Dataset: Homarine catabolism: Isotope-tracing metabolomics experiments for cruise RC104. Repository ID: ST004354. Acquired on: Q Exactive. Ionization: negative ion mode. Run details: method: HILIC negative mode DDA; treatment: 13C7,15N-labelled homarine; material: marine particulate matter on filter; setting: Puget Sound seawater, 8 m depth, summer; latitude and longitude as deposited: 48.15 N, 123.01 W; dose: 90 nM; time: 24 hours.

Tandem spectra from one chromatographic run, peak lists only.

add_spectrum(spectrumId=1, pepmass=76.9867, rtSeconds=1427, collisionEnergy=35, mzs=[59.984,76.987,76.990], intensities=[100,5,2])

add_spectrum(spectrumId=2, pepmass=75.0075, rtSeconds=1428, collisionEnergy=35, mzs=[57.992,59.966,72.992,75.008], intensities=[5,2,6,100])

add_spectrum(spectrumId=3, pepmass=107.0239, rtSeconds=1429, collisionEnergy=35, mzs=[64.006,64.018,65.013,65.997,66.009,107.024], intensities=[8,2,100,24,4,17])

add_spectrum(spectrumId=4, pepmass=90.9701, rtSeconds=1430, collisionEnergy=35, mzs=[50.002,59.966,60.071,61.908,64.005,64.018,65.013,74.990,90.970], intensities=[55,2,1,2,4,11,6,18,100])

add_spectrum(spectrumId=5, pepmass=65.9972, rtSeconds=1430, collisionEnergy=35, mzs=[65.997,66.009], intensities=[90,100])

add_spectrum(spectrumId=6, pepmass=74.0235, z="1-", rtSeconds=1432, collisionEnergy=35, mzs=[57.992,59.013,59.984,74.024], intensities=[89,2,10,100])

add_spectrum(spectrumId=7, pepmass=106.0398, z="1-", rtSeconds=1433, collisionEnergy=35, mzs=[64.018,65.013,65.997,79.029,106.040], intensities=[11,16,2,1,100])

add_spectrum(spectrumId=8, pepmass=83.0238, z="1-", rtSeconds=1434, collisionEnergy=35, mzs=[56.000,65.013,65.997,68.000,83.024], intensities=[1,4,2,3,100])

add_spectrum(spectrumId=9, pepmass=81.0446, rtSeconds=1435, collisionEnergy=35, mzs=[64.018,65.013,81.045], intensities=[4,16,100])

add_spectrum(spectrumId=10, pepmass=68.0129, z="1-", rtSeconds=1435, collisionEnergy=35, mzs=[50.002,65.997,68.013], intensities=[38,3,100])

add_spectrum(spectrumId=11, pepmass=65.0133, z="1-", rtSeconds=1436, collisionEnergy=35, mzs=[64.005,65.013], intensities=[4,100])

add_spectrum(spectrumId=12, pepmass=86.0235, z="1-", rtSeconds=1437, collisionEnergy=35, mzs=[57.992,58.029,59.013,68.013,86.024], intensities=[4,2,1,2,100])

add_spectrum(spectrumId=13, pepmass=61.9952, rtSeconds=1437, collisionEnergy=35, mzs=[60.992,61.987,61.995], intensities=[1,96,100])

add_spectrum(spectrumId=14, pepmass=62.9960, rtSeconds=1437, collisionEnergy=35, mzs=[60.992,62.996], intensities=[1,100])

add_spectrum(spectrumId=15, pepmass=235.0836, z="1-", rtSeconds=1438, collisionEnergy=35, mzs=[65.013,65.997,72.992,95.024,96.008,98.024,107.024,109.040,110.024,119.024,123.055,125.035,136.051,137.035,139.050,148.050,150.066,178.061,207.139,208.072,221.157,235.084], intensities=[42,74,48,52,46,62,43,77,53,44,50,58,42,98,43,45,42,54,51,72,100,98])

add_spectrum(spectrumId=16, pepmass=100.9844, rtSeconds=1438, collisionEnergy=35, mzs=[56.995,57.992,58.029,60.992], intensities=[100,6,15,55])

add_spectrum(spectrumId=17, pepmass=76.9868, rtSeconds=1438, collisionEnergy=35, mzs=[59.984,76.987], intensities=[100,5])

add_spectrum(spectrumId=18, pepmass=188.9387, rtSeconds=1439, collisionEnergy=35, mzs=[56.995,59.984,91.029,106.040,134.035,148.051,162.030,162.066,162.959,188.939], intensities=[98,17,1,1,1,2,1,2,7,100])

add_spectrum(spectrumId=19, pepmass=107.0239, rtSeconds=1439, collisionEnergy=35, mzs=[64.006,64.018,65.013,65.997,66.009,79.029,107.024], intensities=[8,2,100,29,5,1,15])

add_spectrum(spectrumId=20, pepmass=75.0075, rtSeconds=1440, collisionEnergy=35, mzs=[57.992,58.989,58.996,59.966,72.992,75.008], intensities=[4,1,1,2,7,100])

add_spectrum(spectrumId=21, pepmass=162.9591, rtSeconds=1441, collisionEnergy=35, mzs=[56.995,60.992,96.987,122.967,140.977,162.959], intensities=[100,1,2,67,41,16])

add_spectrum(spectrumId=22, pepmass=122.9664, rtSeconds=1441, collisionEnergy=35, mzs=[56.995,59.984,65.013,66.009,67.029,76.045,79.029,81.045,95.024,101.022,122.967], intensities=[100,34,6,3,2,3,3,14,3,3,5])

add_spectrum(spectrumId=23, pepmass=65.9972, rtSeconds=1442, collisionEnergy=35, mzs=[65.997,66.009,66.034], intensities=[100,100,1])

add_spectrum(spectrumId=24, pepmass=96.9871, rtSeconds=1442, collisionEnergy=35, mzs=[56.995,67.029,68.013,69.008,69.016,78.958,78.966,80.916,82.016], intensities=[100,2,1,2,2,5,4,8,3])

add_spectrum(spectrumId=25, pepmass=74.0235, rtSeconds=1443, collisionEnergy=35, mzs=[57.992,59.013,59.984,74.024], intensities=[87,3,9,100])

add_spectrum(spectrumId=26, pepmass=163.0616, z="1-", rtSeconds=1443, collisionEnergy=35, mzs=[56.995,60.992,96.987,121.051,122.967,140.977], intensities=[100,1,3,1,67,39])

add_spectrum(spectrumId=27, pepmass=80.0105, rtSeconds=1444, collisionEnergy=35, mzs=[50.002,57.083,61.969,63.887,63.959,63.961,72.065], intensities=[59,37,100,32,39,89,37])

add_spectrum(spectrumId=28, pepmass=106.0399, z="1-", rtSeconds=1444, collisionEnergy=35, mzs=[64.018,65.013,65.997,79.029,106.040], intensities=[10,16,1,1,100])

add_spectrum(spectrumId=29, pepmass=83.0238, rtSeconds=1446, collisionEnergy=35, mzs=[65.013,65.997,68.000,83.024], intensities=[4,1,4,100])

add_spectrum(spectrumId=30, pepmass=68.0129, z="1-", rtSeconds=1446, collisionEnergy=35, mzs=[50.002,65.997,68.013], intensities=[38,3,100])

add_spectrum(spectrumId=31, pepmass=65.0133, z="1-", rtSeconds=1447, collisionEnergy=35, mzs=[64.006,65.013], intensities=[4,100])

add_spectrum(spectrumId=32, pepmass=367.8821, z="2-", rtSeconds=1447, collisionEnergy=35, mzs=[56.995,122.967,162.959,188.939,206.950,217.400,228.932,250.940,268.924,272.922,294.904,312.915,334.897,347.886,348.387,356.905,367.882,400.868,401.872,506.833,612.796,718.761], intensities=[6,2,5,80,35,2,11,2,2,2,66,35,43,34,2,7,5,100,3,14,2,3])

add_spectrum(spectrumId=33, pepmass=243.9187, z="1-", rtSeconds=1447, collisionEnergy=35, mzs=[56.995,57.992,59.984,65.013,65.997,82.040,83.024,98.024,132.056,133.039,148.051,160.051,162.959,187.062,188.939,190.061,206.949,210.059,214.222,214.235,217.072,243.919], intensities=[24,1,2,2,2,1,1,2,1,1,2,1,7,1,100,1,52,2,8,4,4,9])

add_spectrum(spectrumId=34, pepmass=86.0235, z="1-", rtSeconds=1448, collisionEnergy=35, mzs=[57.992,58.029,59.013,68.013,86.024], intensities=[3,3,2,3,100])

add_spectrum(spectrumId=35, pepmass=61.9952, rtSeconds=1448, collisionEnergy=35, mzs=[60.992,61.987,61.995,62.062], intensities=[2,88,100,1])

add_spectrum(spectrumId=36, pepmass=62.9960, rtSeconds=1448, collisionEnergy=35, mzs=[62.996], intensities=[100])

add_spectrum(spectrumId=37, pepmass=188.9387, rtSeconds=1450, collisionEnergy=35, mzs=[56.995,59.984,162.959,188.939], intensities=[88,15,6,100])

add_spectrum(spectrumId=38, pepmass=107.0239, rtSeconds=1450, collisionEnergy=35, mzs=[64.006,64.018,65.013,65.997,66.009,79.029,107.024], intensities=[9,3,100,37,5,2,21])

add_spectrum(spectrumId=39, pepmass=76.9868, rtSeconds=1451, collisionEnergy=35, mzs=[59.984,76.987], intensities=[100,5])

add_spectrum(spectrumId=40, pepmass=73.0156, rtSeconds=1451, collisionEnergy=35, mzs=[51.210,51.841,55.050,55.616,57.141,57.992,59.189,61.089,61.968,63.502,67.008,70.471,73.016], intensities=[2,2,2,2,2,10,2,2,2,2,2,2,100])

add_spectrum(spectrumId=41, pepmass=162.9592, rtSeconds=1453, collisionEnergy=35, mzs=[56.995,60.992,96.987,122.967,140.977,162.959], intensities=[100,1,2,63,38,15])

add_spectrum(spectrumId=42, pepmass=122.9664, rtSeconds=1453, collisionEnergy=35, mzs=[54.982,56.995,59.984,62.085,62.969,65.013,81.045,122.967], intensities=[3,100,26,2,2,6,6,7])

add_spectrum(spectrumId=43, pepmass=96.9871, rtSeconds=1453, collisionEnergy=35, mzs=[56.995,67.029,69.008,69.017,78.958,78.966,80.916,82.016], intensities=[100,1,1,2,2,3,5,3])

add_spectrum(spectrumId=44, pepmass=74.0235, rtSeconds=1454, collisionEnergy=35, mzs=[51.808,55.461,55.535,57.611,57.733,57.992,59.013,59.705,59.808,59.984,67.928,74.024], intensities=[1,1,1,1,1,100,3,1,1,10,1,95])

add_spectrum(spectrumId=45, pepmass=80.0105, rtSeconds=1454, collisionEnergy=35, mzs=[50.002,61.969,62.981,63.946,63.961], intensities=[90,100,62,58,100])

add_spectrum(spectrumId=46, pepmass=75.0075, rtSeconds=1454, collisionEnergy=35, mzs=[57.992,59.966,72.992,75.008], intensities=[5,1,6,100])

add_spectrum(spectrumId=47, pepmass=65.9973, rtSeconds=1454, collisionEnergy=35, mzs=[65.997,66.009], intensities=[100,100])

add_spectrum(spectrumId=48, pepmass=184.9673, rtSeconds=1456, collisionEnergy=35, mzs=[50.951,53.036,74.041,76.033,87.988,90.970,102.140,106.967,109.003,120.057,122.967,147.195,153.856,158.035,163.996], intensities=[39,39,46,41,46,45,42,49,48,43,100,53,46,95,45])

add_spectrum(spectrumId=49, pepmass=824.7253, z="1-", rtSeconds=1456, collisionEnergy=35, mzs=[59.945,59.958,59.960,61.952,92.028,125.098,188.939,206.949,226.928,226.989,294.903,312.915,374.286,400.868,506.833,551.277,612.797,718.765,729.026,742.398,809.655,824.726], intensities=[2,2,2,2,2,2,8,2,2,2,9,6,2,100,26,2,36,13,2,2,2,81])

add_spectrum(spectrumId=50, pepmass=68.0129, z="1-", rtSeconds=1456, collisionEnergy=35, mzs=[50.002,65.997,68.013], intensities=[40,3,100])

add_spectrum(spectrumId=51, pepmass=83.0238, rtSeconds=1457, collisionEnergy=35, mzs=[65.013,65.997,68.001,83.024], intensities=[4,1,3,100])

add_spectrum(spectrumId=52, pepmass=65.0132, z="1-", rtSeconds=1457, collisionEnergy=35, mzs=[64.005,65.013], intensities=[5,100])

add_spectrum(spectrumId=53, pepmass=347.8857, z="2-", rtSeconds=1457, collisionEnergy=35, mzs=[56.995,59.984,162.959,188.939,189.942,206.950,214.120,214.134,250.940,268.925,294.904,295.907,312.915,347.886,356.904,400.868,401.871,506.833], intensities=[12,2,5,100,2,36,4,2,2,1,63,2,34,14,4,75,2,10])

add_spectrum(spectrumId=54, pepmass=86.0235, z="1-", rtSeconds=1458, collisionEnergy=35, mzs=[57.048,57.992,58.005,58.029,64.080,68.013,83.910,86.024], intensities=[1,3,1,5,1,3,1,100])

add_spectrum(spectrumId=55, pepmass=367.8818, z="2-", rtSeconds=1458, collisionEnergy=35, mzs=[56.995,122.967,162.959,188.939,206.950,214.223,214.237,228.932,268.924,272.921,294.904,312.914,334.897,347.886,348.387,356.905,367.882,400.868,401.872,506.832,612.796,718.761], intensities=[6,2,4,84,33,2,4,12,2,2,66,37,44,36,2,4,8,100,3,14,2,2])

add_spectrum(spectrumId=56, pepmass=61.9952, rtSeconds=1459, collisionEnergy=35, mzs=[60.992,61.987,61.995], intensities=[1,93,100])

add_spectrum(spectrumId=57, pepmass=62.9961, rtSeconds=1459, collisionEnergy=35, mzs=[62.996], intensities=[100])

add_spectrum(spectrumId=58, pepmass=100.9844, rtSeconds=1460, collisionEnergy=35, mzs=[54.966,56.995,60.992,72.995,73.887], intensities=[5,100,50,6,7])

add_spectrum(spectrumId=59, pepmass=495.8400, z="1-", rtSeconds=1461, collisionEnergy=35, mzs=[60.992,63.954,141.863,162.959,183.903,188.939,197.046,206.949,218.906,225.273,246.929,251.282,294.904,309.127,312.914,352.895,400.868,440.860,455.850,484.852,491.045,495.835], intensities=[35,3,3,3,3,25,2,9,12,2,7,3,27,3,17,3,100,15,3,17,3,35])

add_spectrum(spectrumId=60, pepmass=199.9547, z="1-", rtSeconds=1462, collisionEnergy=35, mzs=[65.013,65.997,80.916,91.029,92.024,93.990,94.992,106.040,116.024,119.024,120.019,120.971,122.035,130.040,131.036,146.035,157.052,158.035,159.030,160.039,173.046,173.082], intensities=[10,4,11,5,3,100,14,5,4,3,3,7,3,5,3,11,3,5,3,3,20,4])

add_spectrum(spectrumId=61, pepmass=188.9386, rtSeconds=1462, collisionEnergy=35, mzs=[56.995,59.984,114.964,162.067,162.959,188.939], intensities=[92,14,1,1,7,100])

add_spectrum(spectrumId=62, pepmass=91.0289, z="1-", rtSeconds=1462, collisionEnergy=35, mzs=[50.002,64.018,65.013,74.990,91.029], intensities=[21,5,3,6,100])

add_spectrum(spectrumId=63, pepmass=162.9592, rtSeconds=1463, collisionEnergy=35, mzs=[56.995,59.984,60.992,96.987,122.967,140.977,162.959], intensities=[100,1,1,3,66,40,17])
